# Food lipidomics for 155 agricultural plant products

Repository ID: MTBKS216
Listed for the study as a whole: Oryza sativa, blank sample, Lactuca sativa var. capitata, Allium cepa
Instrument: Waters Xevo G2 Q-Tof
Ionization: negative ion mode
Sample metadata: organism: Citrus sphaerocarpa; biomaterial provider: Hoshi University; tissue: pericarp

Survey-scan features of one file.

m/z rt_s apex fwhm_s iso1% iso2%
961.615 245 1.4e3 5 57 -
828.572 246 1.7e3 11 42 -
693.452 246 7.7e2 17 - -
788.545 247 9.6e2 13 - -
711.506 247 7.8e2 6 - -
776.557 247 1.3e3 4 53 -
669.457 247 9.7e2 5 - -
100.932 247 8.1e2 11 - -
180.842 247 8.0e2 7 - -
688.495 247 1.4e3 4 - -
988.637 247 1.2e3 1 - -
158.974 247 7.0e2 12 - -
735.517 247 1.8e3 3 62 -
822.558 248 6.8e2 2 - -
109.040 248 7.1e2 6 - -
814.559 248 2.3e3 8 60 -
886.653 248 9.6e2 5 42 -
871.577 248 8.2e2 2 - -
669.449 249 9.3e2 5 46 -
726.512 249 2.2e3 7 44 -
797.546 250 1.0e3 4 80 23
802.563 252 1.6e4 9 57 16
1430.030 252 2.3e3 5 75 42
1472.073 252 1.7e3 5 71 39
743.545 252 6.8e2 4 - -
714.510 252 4.1e4 5 41 12
397.370 252 2.9e3 4 24 -
840.553 252 1.4e3 7 - -
813.526 252 1.0e3 8 - -
823.560 253 4.9e3 5 - -
825.565 253 9.8e2 7 - -
815.554 253 9.7e2 5 - -
1493.081 253 9.2e2 4 52 -
987.632 254 2.4e3 7 55 -
740.528 256 1.0e4 4 45 16
828.577 256 6.3e3 14 - -
749.539 258 1.6e3 5 - -
829.581 258 3.4e3 13 - -
885.646 258 1.7e3 6 - -
792.541 260 7.4e2 7 38 -
